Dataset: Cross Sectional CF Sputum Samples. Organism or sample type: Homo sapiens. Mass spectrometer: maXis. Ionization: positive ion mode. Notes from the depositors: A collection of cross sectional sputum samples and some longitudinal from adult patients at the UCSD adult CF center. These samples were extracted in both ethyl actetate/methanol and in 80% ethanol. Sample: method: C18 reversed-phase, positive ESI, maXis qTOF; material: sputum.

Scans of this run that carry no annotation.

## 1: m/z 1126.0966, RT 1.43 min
205.0753/999
188.0470/801
922.0070/325
203.1156/176
583.2912/176
146.0334/171
229.1496/166
96.1157/159
189.0472/152
206.0731/142

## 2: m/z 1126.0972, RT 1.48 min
205.0755/999
188.0467/332
943.9821/164
206.0727/157
817.8055/142
701.2523/121
1022.9434/119
588.3384/111
441.1262/108
146.0351/106

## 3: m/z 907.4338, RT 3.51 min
907.4332/999
187.0454/293
347.1445/213
769.3787/203
862.4190/184
756.3300/169
892.4406/156
276.1031/146
572.2058/142
169.1089/136

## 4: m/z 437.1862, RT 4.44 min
437.1841/999
140.0417/168
319.0530/161
183.1481/145
293.9056/143
202.0939/141
238.1659/139
97.0675/136
181.0420/123
237.1085/123

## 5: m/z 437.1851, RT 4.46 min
437.1842/999
303.1084/337
231.1188/153
168.0107/138
131.0583/131
376.2783/120
337.0878/116
299.1982/112
177.8988/105
247.0372/105

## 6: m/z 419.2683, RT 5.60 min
419.2700/999
129.0622/146
81.0324/137
249.1576/126
293.1180/121
121.0412/106
231.1585/106
171.0424/99
326.2775/97
363.1790/95

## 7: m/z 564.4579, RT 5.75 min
564.4537/999
270.2621/633
321.1959/258
88.0371/215
221.0966/164
270.2993/135
281.2721/103
252.2549/97
272.3300/97
248.1198/94

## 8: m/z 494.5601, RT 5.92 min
494.5602/999
270.2999/49
242.2664/37
320.3185/24
338.3246/23
243.2662/21
83.0554/17
413.3153/17
104.0703/16
260.1466/15

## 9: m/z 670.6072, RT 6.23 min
670.6064/999
667.5258/120
668.6039/86
311.2834/72
184.0507/70
284.2355/68
393.3746/68
139.0858/65
179.0545/63
387.2477/62

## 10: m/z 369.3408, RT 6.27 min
147.0876/999
369.3396/965
95.0491/746
119.0535/712
215.1592/699
161.1056/666
133.0753/626
187.1385/626
121.0937/573
324.3062/573

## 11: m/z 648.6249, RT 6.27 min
264.2523/999
282.2649/213
252.2495/175
265.2544/137
337.0997/127
283.2695/124
612.5916/115
630.6870/72
184.0539/72
133.0548/70

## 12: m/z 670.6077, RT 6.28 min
670.6072/999
667.5182/152
177.0647/146
184.0541/142
123.0896/132
361.2711/117
555.3854/109
310.2688/108
134.0736/106
104.0683/105
